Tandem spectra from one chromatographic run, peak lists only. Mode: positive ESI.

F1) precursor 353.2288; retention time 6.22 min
{"productMz": [91.051, 114.073, 140.148, 182.127, 183.066, 191.043, 223.104, 231.130, 235.104, 269.079, 272.065, 295.108, 306.105, 315.183, 333.205, 335.222, 351.211, 353.227], "relInt": [145, 96, 148, 101, 104, 157, 98, 162, 118, 126, 107, 104, 98, 101, 103, 100, 838, 1000]}

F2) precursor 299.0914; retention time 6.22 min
{"productMz": [120.080, 131.091, 158.062, 171.104, 174.990, 203.089, 204.063, 210.057, 239.075, 241.072, 243.097, 252.115, 253.125, 254.151, 256.077, 284.065, 286.086, 299.089], "relInt": [105, 97, 102, 97, 99, 109, 112, 162, 105, 112, 300, 97, 153, 97, 330, 689, 111, 1000]}

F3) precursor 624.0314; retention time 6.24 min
{"productMz": [393.969, 475.993, 477.989, 540.005, 558.016, 622.028, 624.034], "relInt": [33, 38, 37, 128, 61, 1000, 30]}

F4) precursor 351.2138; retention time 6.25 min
{"productMz": [97.067, 105.068, 116.062, 131.087, 145.065, 157.095, 181.124, 188.103, 213.076, 240.064, 245.149, 261.108, 273.101, 279.129, 333.200, 335.078, 349.195, 351.214], "relInt": [85, 84, 93, 85, 85, 89, 89, 85, 89, 91, 134, 89, 92, 91, 129, 88, 141, 1000]}

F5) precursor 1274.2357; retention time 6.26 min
{"productMz": [101.072, 115.088, 129.065, 167.079, 198.125, 226.118, 233.123, 240.103, 244.122, 257.125, 323.166, 354.173, 368.159, 385.187, 451.226, 551.366, 711.337, 1274.217], "relInt": [210, 206, 254, 185, 315, 1000, 208, 217, 205, 281, 186, 339, 212, 271, 357, 392, 241, 195]}

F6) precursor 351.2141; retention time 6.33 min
{"productMz": [121.101, 125.095, 135.955, 143.081, 158.095, 164.081, 169.093, 185.124, 193.090, 207.115, 216.138, 257.110, 281.204, 286.033, 333.173, 333.208, 349.195, 351.214], "relInt": [118, 67, 71, 76, 87, 72, 97, 95, 76, 67, 113, 70, 76, 74, 70, 116, 157, 1000]}

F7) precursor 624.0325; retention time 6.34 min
{"productMz": [393.971, 475.992, 477.992, 540.005, 558.016, 622.028], "relInt": [34, 34, 46, 141, 49, 1000]}

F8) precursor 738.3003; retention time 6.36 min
{"productMz": [97.028, 109.029, 127.038, 145.049, 169.050, 285.028, 381.069, 422.115, 423.079, 458.721, 479.223, 479.720, 488.231, 488.738, 497.079, 498.083, 523.129, 557.101], "relInt": [364, 493, 465, 459, 1000, 347, 449, 427, 794, 358, 552, 461, 598, 831, 918, 335, 486, 531]}

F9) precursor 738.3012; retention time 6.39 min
{"productMz": [109.028, 127.037, 145.049, 169.049, 243.008, 261.028, 269.060, 331.100, 381.074, 423.082, 441.094, 479.230, 480.220, 488.234, 488.734, 489.229, 497.080, 557.100], "relInt": [752, 521, 497, 890, 281, 322, 454, 404, 340, 711, 294, 621, 285, 1000, 450, 389, 960, 342]}

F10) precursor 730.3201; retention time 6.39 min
{"productMz": [109.027, 127.037, 141.018, 145.050, 163.062, 169.049, 331.102, 387.168, 439.356, 442.216, 457.366, 462.237, 462.738, 471.247, 471.738, 485.127, 503.132, 523.127], "relInt": [1000, 389, 646, 503, 420, 977, 489, 234, 255, 234, 240, 396, 230, 450, 317, 474, 290, 226]}

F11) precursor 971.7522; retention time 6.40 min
{"productMz": [109.027, 127.038, 139.038, 141.017, 145.048, 163.058, 169.048, 271.077, 331.101, 421.346, 439.356, 457.366, 464.281, 488.235, 488.731, 497.084, 615.389, 741.302], "relInt": [539, 225, 131, 226, 157, 346, 1000, 114, 341, 185, 630, 551, 110, 216, 161, 130, 133, 123]}

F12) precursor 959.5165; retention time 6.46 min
{"productMz": [109.027, 127.038, 129.053, 141.017, 147.064, 159.028, 161.131, 163.059, 169.049, 203.178, 219.173, 381.310, 421.347, 422.350, 439.354, 440.360, 457.365, 458.371], "relInt": [305, 177, 140, 246, 197, 179, 143, 213, 392, 147, 181, 162, 417, 170, 1000, 216, 606, 224]}

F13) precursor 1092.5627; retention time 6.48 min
{"productMz": [136.074, 159.027, 169.046, 215.180, 219.172, 231.170, 331.102, 399.323, 409.340, 421.346, 422.354, 423.353, 439.356, 440.359, 455.349, 457.367, 458.363, 571.403], "relInt": [165, 153, 229, 130, 149, 131, 176, 162, 127, 502, 254, 212, 1000, 520, 134, 579, 167, 155]}

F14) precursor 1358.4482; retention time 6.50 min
{"productMz": [115.087, 169.047, 170.055, 198.124, 217.134, 226.118, 227.120, 243.146, 257.120, 354.174, 439.358, 451.232, 464.280, 583.282, 807.406, 1193.363, 1340.456, 1358.453], "relInt": [136, 160, 114, 119, 172, 406, 112, 133, 109, 462, 133, 128, 107, 107, 108, 134, 116, 1000]}

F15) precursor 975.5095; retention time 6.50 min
{"productMz": [120.076, 129.101, 136.075, 145.049, 189.168, 191.178, 201.167, 205.194, 321.082, 377.031, 421.336, 437.340, 439.356, 440.360, 455.348, 457.365, 458.369, 786.800], "relInt": [410, 502, 498, 441, 375, 415, 344, 334, 334, 339, 367, 623, 1000, 472, 559, 917, 775, 334]}

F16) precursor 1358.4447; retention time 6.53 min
{"productMz": [115.084, 169.045, 198.123, 209.095, 226.117, 227.118, 240.098, 243.143, 245.129, 257.123, 354.177, 373.183, 439.358, 451.234, 598.298, 726.352, 822.427, 1358.456], "relInt": [255, 189, 245, 183, 850, 207, 180, 189, 220, 222, 1000, 194, 264, 180, 200, 214, 181, 564]}

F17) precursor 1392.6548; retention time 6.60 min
{"productMz": [169.049, 198.122, 217.133, 226.117, 240.097, 243.144, 257.125, 326.183, 331.103, 337.149, 354.178, 355.178, 373.190, 439.354, 482.237, 579.287, 583.281, 598.297], "relInt": [322, 161, 167, 925, 163, 169, 142, 143, 206, 169, 1000, 213, 131, 124, 148, 230, 125, 315]}

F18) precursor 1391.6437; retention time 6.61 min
{"productMz": [109.027, 169.049, 198.123, 217.131, 226.118, 240.097, 243.146, 257.124, 331.101, 337.151, 354.176, 355.177, 373.190, 470.251, 482.239, 598.296, 707.342, 951.470], "relInt": [126, 148, 120, 133, 790, 127, 168, 157, 121, 149, 1000, 177, 109, 128, 112, 221, 109, 129]}

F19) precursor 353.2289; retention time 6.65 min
{"productMz": [105.070, 122.042, 136.111, 144.079, 151.031, 158.027, 179.033, 180.037, 194.128, 227.056, 235.095, 261.047, 276.245, 299.089, 328.381, 334.182, 351.210, 353.229], "relInt": [113, 61, 87, 61, 56, 54, 601, 95, 55, 61, 86, 55, 56, 164, 55, 68, 90, 1000]}

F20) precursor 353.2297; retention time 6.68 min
{"productMz": [119.081, 123.085, 143.092, 161.021, 161.047, 169.051, 170.073, 178.089, 179.034, 180.048, 200.074, 215.179, 309.166, 317.069, 347.176, 351.214, 351.280, 353.228], "relInt": [130, 126, 147, 130, 128, 204, 137, 130, 1000, 192, 156, 128, 126, 173, 133, 423, 162, 895]}

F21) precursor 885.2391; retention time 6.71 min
{"productMz": [136.073, 169.052, 177.052, 184.080, 191.181, 205.062, 223.113, 258.145, 329.085, 343.077, 344.081, 439.354, 579.151, 597.151, 792.928, 796.536, 815.373, 885.233], "relInt": [82, 91, 116, 95, 75, 77, 93, 83, 86, 319, 77, 113, 133, 101, 70, 79, 82, 1000]}

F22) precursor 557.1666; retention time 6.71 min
{"productMz": [117.032, 145.028, 169.049, 177.054, 178.055, 184.074, 185.074, 261.024, 286.074, 350.216, 374.234, 421.334, 439.365, 457.324, 475.329, 481.090, 504.314, 555.277], "relInt": [78, 286, 315, 1000, 138, 533, 73, 85, 40, 49, 51, 43, 46, 40, 69, 48, 42, 38]}

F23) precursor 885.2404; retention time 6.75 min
{"productMz": [110.067, 129.104, 159.115, 169.097, 187.078, 199.070, 202.129, 279.158, 343.074, 479.204, 541.650, 597.153, 789.424, 790.408, 846.748, 855.766, 875.497, 885.243], "relInt": [166, 273, 189, 176, 153, 240, 187, 174, 187, 191, 153, 300, 189, 179, 156, 160, 156, 1000]}

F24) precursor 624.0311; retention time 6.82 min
{"productMz": [393.970, 455.986, 477.989, 540.007, 558.018, 622.029], "relInt": [35, 32, 52, 130, 38, 1000]}

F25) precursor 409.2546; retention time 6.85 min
{"productMz": [116.070, 125.095, 130.081, 141.066, 147.119, 151.036, 158.924, 178.150, 243.096, 253.149, 263.048, 298.238, 326.997, 355.258, 371.136, 372.301, 407.240, 409.253], "relInt": [184, 75, 71, 70, 78, 70, 69, 69, 71, 89, 74, 89, 79, 83, 70, 71, 153, 1000]}

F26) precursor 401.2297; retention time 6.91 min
{"productMz": [115.962, 131.972, 149.066, 159.982, 163.114, 176.988, 177.126, 184.068, 185.961, 247.203, 260.000, 270.947, 281.097, 282.089, 318.683, 327.249, 399.214, 401.228], "relInt": [189, 107, 117, 114, 103, 112, 110, 107, 103, 116, 116, 139, 116, 116, 105, 114, 157, 1000]}

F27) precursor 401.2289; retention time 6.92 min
{"productMz": [108.089, 115.964, 117.068, 131.977, 143.108, 183.152, 209.109, 235.147, 245.975, 264.985, 313.080, 317.133, 336.282, 368.195, 385.178, 399.213, 399.249, 401.230], "relInt": [145, 196, 228, 122, 141, 126, 124, 143, 124, 136, 134, 145, 122, 134, 134, 194, 126, 1000]}

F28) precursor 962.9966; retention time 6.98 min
{"productMz": [129.054, 147.065, 203.176, 233.189, 423.361, 424.361, 441.370, 442.372, 481.085, 491.239, 500.246, 500.748, 507.131, 508.136, 541.103, 733.312, 835.415, 889.970], "relInt": [371, 450, 354, 239, 577, 370, 576, 237, 230, 490, 1000, 226, 542, 236, 371, 254, 226, 288]}

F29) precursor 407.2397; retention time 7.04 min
{"productMz": [109.059, 114.066, 121.099, 150.050, 152.105, 162.071, 260.141, 266.130, 285.078, 289.007, 293.212, 297.143, 341.031, 359.036, 361.297, 405.212, 405.260, 407.238], "relInt": [99, 142, 106, 118, 109, 107, 99, 107, 134, 106, 123, 114, 219, 261, 109, 146, 171, 1000]}

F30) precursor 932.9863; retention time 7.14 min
{"productMz": [147.066, 203.182, 423.365, 424.357, 441.370, 451.075, 477.119, 549.765, 630.274, 632.897, 691.353, 786.430, 786.936, 787.426, 787.929, 823.401, 859.460, 859.960], "relInt": [303, 178, 157, 160, 297, 278, 1000, 148, 223, 138, 203, 332, 337, 161, 222, 171, 171, 228]}

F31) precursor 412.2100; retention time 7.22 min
{"productMz": [105.069, 112.088, 147.117, 149.050, 155.010, 171.014, 171.118, 173.136, 225.079, 225.166, 231.163, 259.131, 261.067, 269.044, 321.051, 333.063, 409.402, 410.257], "relInt": [417, 1000, 369, 405, 363, 363, 393, 381, 393, 381, 381, 446, 363, 381, 429, 452, 369, 905]}

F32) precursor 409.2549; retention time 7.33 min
{"productMz": [109.102, 114.061, 152.055, 161.990, 175.106, 184.072, 207.076, 253.200, 269.139, 269.971, 274.109, 274.186, 287.068, 341.228, 364.193, 371.211, 407.244, 409.254], "relInt": [122, 125, 87, 82, 83, 125, 83, 103, 125, 87, 89, 82, 84, 89, 78, 78, 115, 1000]}

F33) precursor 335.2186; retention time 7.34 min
{"productMz": [46.937, 85.922, 105.015, 106.068, 121.103, 123.082, 134.066, 138.052, 177.107, 199.090, 209.075, 211.088, 221.188, 232.032, 247.147, 281.147, 333.198, 335.217], "relInt": [126, 102, 106, 135, 112, 166, 102, 119, 112, 119, 179, 117, 108, 126, 172, 106, 223, 1000]}

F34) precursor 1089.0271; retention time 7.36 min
{"productMz": [127.038, 129.053, 145.049, 147.064, 177.163, 189.157, 203.177, 405.349, 423.363, 424.368, 445.130, 482.228, 507.130, 508.133, 944.485, 963.453, 964.459, 981.465], "relInt": [264, 180, 613, 231, 201, 155, 183, 391, 1000, 329, 154, 288, 441, 179, 167, 319, 165, 269]}

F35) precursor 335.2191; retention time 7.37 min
{"productMz": [115.055, 145.094, 158.060, 161.095, 161.145, 175.027, 185.132, 191.074, 195.070, 208.123, 224.098, 227.910, 241.071, 281.142, 290.185, 297.170, 333.201, 335.219], "relInt": [103, 82, 89, 89, 88, 82, 173, 81, 81, 103, 85, 85, 93, 85, 103, 93, 127, 1000]}

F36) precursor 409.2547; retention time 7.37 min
{"productMz": [105.075, 120.076, 133.109, 147.975, 162.091, 169.044, 177.157, 231.106, 269.130, 274.102, 279.089, 321.943, 337.269, 341.246, 351.186, 374.231, 400.224, 409.257], "relInt": [137, 125, 117, 131, 133, 115, 129, 129, 164, 121, 121, 129, 119, 141, 117, 129, 119, 1000]}

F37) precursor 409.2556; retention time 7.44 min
{"productMz": [86.123, 112.048, 133.107, 135.117, 163.127, 184.076, 185.080, 230.142, 238.132, 243.941, 252.153, 312.975, 341.243, 358.296, 374.936, 381.158, 401.363, 409.255], "relInt": [114, 103, 118, 108, 115, 170, 109, 123, 106, 97, 96, 121, 126, 105, 106, 103, 105, 1000]}

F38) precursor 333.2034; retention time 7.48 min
{"productMz": [105.069, 121.064, 141.996, 143.088, 153.017, 171.065, 173.063, 184.072, 196.903, 210.146, 238.098, 243.171, 247.127, 250.144, 270.079, 295.194, 306.171, 333.202], "relInt": [173, 125, 116, 190, 112, 130, 112, 224, 114, 125, 132, 123, 125, 155, 114, 150, 114, 1000]}

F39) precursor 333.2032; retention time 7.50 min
{"productMz": [108.006, 121.099, 134.070, 137.013, 145.106, 146.100, 171.081, 189.071, 198.066, 227.084, 229.113, 233.098, 248.105, 257.094, 287.145, 325.290, 331.182, 333.202], "relInt": [94, 97, 94, 118, 115, 121, 92, 94, 108, 94, 94, 92, 110, 129, 110, 92, 154, 1000]}

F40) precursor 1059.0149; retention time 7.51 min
{"productMz": [111.043, 127.037, 129.055, 145.047, 147.064, 159.090, 177.165, 203.179, 405.346, 423.360, 424.359, 425.371, 441.367, 477.116, 768.917, 817.371, 933.449, 934.437], "relInt": [341, 420, 214, 762, 463, 233, 244, 238, 291, 887, 413, 463, 298, 1000, 210, 214, 341, 377]}

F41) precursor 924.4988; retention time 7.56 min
{"productMz": [127.038, 141.017, 145.049, 159.027, 163.061, 177.163, 189.163, 201.163, 203.179, 205.195, 217.196, 405.349, 406.357, 423.361, 424.364, 441.373, 567.403, 599.395], "relInt": [107, 182, 260, 70, 84, 120, 66, 130, 81, 74, 135, 270, 93, 1000, 382, 75, 100, 132]}

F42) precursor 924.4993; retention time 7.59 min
{"productMz": [127.039, 141.018, 145.048, 163.060, 177.162, 189.163, 201.161, 203.178, 217.194, 257.230, 297.251, 365.319, 405.350, 406.352, 423.360, 424.363, 425.369, 567.401], "relInt": [94, 243, 339, 95, 56, 88, 136, 120, 137, 76, 55, 76, 183, 72, 1000, 326, 76, 105]}

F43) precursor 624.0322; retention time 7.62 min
{"productMz": [393.970, 477.989, 540.007, 558.015, 622.029], "relInt": [32, 50, 131, 39, 1000]}

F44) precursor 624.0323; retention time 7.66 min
{"productMz": [393.969, 415.972, 477.989, 540.006, 558.016, 622.029], "relInt": [47, 37, 38, 124, 44, 1000]}

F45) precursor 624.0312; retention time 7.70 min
{"productMz": [477.988, 540.006, 558.017, 622.029], "relInt": [41, 133, 43, 1000]}

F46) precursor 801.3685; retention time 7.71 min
{"productMz": [187.095, 203.013, 240.134, 241.038, 243.140, 294.063, 333.195, 335.260, 336.259, 361.035, 362.044, 536.287, 554.277, 622.018, 632.809, 665.575, 705.988, 801.376], "relInt": [199, 339, 203, 179, 193, 170, 222, 415, 175, 1000, 275, 187, 265, 179, 177, 187, 261, 581]}

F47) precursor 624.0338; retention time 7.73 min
{"productMz": [475.994, 477.988, 540.005, 558.018, 622.028], "relInt": [35, 46, 118, 35, 1000]}

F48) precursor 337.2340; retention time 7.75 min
{"productMz": [104.104, 119.963, 121.062, 129.078, 132.996, 141.020, 143.082, 188.073, 189.022, 202.911, 212.000, 215.054, 216.009, 244.093, 266.104, 295.198, 335.216, 337.234], "relInt": [88, 77, 92, 79, 88, 128, 120, 81, 79, 101, 79, 82, 77, 97, 88, 80, 234, 1000]}

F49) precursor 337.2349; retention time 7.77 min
{"productMz": [107.046, 107.090, 109.099, 113.994, 134.070, 154.109, 154.935, 168.091, 173.099, 207.148, 223.099, 233.113, 243.124, 253.086, 259.119, 308.261, 335.220, 337.234], "relInt": [40, 40, 39, 44, 62, 42, 38, 39, 38, 39, 53, 39, 40, 51, 50, 39, 131, 1000]}

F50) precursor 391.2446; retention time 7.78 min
{"productMz": [98.976, 120.079, 207.122, 223.096, 237.077, 241.110, 297.981, 319.308, 325.951, 329.009, 351.178, 353.198, 371.209, 372.208, 373.231, 373.963, 389.222, 391.244], "relInt": [84, 119, 81, 111, 159, 86, 149, 151, 93, 102, 287, 160, 166, 121, 95, 111, 110, 1000]}

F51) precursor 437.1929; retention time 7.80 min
{"productMz": [124.998, 164.105, 184.076, 185.129, 189.159, 192.097, 201.166, 203.186, 205.193, 241.111, 263.065, 299.195, 351.165, 353.197, 354.205, 371.209, 393.208, 437.193], "relInt": [39, 37, 89, 34, 45, 38, 39, 46, 45, 34, 43, 47, 36, 154, 34, 120, 34, 1000]}

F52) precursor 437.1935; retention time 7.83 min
{"productMz": [95.087, 107.081, 167.045, 172.971, 184.070, 189.161, 203.179, 215.183, 231.124, 267.066, 287.028, 291.106, 303.115, 351.179, 353.200, 369.195, 371.213, 437.193], "relInt": [36, 82, 36, 41, 50, 55, 47, 41, 48, 41, 36, 36, 51, 45, 117, 41, 113, 1000]}

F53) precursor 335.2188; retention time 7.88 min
{"productMz": [121.097, 133.095, 157.096, 159.118, 195.094, 199.059, 202.054, 207.065, 217.072, 231.999, 241.078, 241.136, 247.068, 259.076, 259.121, 313.204, 333.197, 335.217], "relInt": [103, 151, 94, 105, 152, 114, 100, 122, 104, 95, 131, 107, 98, 122, 224, 120, 170, 1000]}

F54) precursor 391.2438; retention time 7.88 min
{"productMz": [115.053, 197.009, 211.062, 251.094, 264.985, 267.087, 301.004, 319.149, 325.164, 325.290, 333.177, 348.998, 351.183, 353.201, 369.190, 371.217, 389.248, 391.245], "relInt": [116, 112, 121, 113, 109, 127, 109, 109, 127, 124, 230, 113, 156, 138, 119, 175, 172, 1000]}

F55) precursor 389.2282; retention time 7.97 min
{"productMz": [95.083, 147.122, 179.990, 181.050, 186.092, 187.087, 211.059, 241.860, 245.061, 264.001, 267.938, 269.119, 291.054, 311.979, 314.223, 355.946, 364.957, 389.228], "relInt": [142, 155, 144, 220, 138, 144, 161, 138, 140, 182, 161, 234, 159, 142, 142, 199, 153, 1000]}

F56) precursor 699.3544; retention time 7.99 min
{"productMz": [184.071, 219.165, 335.262, 347.089, 357.203, 358.166, 358.659, 386.699, 389.227, 392.687, 395.168, 417.109, 453.166, 534.306, 537.305, 538.313, 584.255, 699.354], "relInt": [23, 20, 23, 19, 22, 30, 20, 23, 30, 20, 20, 20, 27, 21, 66, 40, 24, 1000]}

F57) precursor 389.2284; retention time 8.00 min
{"productMz": [110.974, 137.057, 182.956, 184.074, 191.035, 206.075, 207.022, 215.758, 229.069, 231.003, 236.985, 251.089, 261.121, 322.861, 333.172, 355.189, 372.839, 389.227], "relInt": [94, 100, 99, 144, 102, 103, 94, 109, 147, 99, 100, 102, 109, 97, 131, 102, 97, 1000]}

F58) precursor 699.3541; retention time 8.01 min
{"productMz": [184.070, 203.104, 277.139, 324.110, 331.153, 335.224, 358.164, 359.155, 381.197, 389.224, 427.213, 497.219, 537.300, 538.307, 543.714, 657.911, 697.445, 699.354], "relInt": [25, 16, 29, 14, 16, 17, 27, 20, 16, 25, 14, 18, 144, 41, 17, 14, 24, 1000]}

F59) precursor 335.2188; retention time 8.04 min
{"productMz": [91.060, 117.068, 119.084, 121.064, 121.103, 122.054, 133.099, 145.123, 147.116, 159.125, 169.085, 194.920, 217.192, 221.112, 230.084, 260.209, 333.204, 335.220], "relInt": [119, 178, 175, 112, 131, 119, 225, 113, 133, 127, 120, 113, 122, 154, 120, 115, 136, 1000]}

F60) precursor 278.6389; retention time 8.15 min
{"productMz": [104.106, 112.990, 118.921, 124.999, 136.931, 139.032, 154.942, 162.946, 166.064, 167.066, 180.954, 181.034, 181.968, 184.073, 189.108, 198.965, 210.969, 240.097], "relInt": [782, 607, 158, 507, 688, 181, 222, 744, 254, 147, 547, 155, 160, 1000, 191, 223, 271, 150]}

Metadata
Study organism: Mus musculus
MS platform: maXis
Preparation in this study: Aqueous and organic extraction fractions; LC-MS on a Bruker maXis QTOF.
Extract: aqueous
Material: chow diet
Title: Mouse dataset
MassIVE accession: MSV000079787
